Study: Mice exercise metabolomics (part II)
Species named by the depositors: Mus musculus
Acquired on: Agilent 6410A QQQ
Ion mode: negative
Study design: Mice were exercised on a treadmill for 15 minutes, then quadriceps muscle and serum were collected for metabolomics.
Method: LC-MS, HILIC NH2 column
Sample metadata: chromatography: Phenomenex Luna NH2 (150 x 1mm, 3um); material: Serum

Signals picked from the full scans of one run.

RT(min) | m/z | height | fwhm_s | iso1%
21.02 | 259.923 | 1.3e3 | 28 | -
21.02 | 156.948 | 1.2e3 | 7 | -
21.02 | 503.275 | 9.7e2 | 7 | 39
21.02 | 372.971 | 9.4e2 | 16 | -
21.04 | 171.140 | 1.1e3 | 16 | -
21.04 | 285.051 | 7.5e2 | 33 | -
21.05 | 176.048 | 1.8e3 | 30 | -
21.05 | 338.898 | 1.1e3 | 16 | -
21.05 | 350.858 | 7.0e2 | 6 | -
21.07 | 137.940 | 6.9e2 | 27 | -
21.09 | 186.979 | 9.3e2 | 15 | -
21.10 | 191.025 | 7.8e2 | 13 | -
21.10 | 316.888 | 7.2e2 | 8 | -
21.12 | 194.909 | 1.5e3 | 13 | -
21.12 | 174.064 | 1.0e3 | 13 | -
21.12 | 352.860 | 9.0e2 | 39 | -
21.12 | 350.863 | 6.9e2 | 6 | -
21.14 | 155.952 | 1.6e3 | 7 | -
21.14 | 248.978 | 1.1e3 | 5 | -
21.14 | 299.823 | 1.1e3 | 11 | -
21.14 | 261.060 | 7.6e2 | 9 | -
21.14 | 414.879 | 7.4e2 | 19 | -
21.15 | 214.918 | 1.8e3 | 57 | -
21.15 | 186.976 | 1.0e3 | 25 | -
21.15 | 177.039 | 9.0e2 | 14 | -
21.15 | 318.889 | 8.4e2 | 14 | -
21.15 | 176.928 | 8.1e2 | 7 | -
21.15 | 635.358 | 7.0e2 | 27 | -
21.17 | 176.050 | 1.7e3 | 7 | -
21.17 | 503.279 | 1.0e3 | 48 | -
21.19 | 173.080 | 6.9e2 | 19 | -
21.20 | 461.273 | 9.0e2 | 14 | -
21.25 | 290.901 | 7.7e2 | 8 | -
21.27 | 433.297 | 1.4e3 | 55 | -
21.27 | 261.064 | 9.5e2 | 7 | -
21.29 | 249.040 | 1.3e3 | 15 | -
21.29 | 259.922 | 1.2e3 | 7 | -
21.29 | 134.974 | 1.1e3 | 17 | -
21.29 | 274.881 | 1.1e3 | 9 | -
21.29 | 260.923 | 1.0e3 | 26 | -
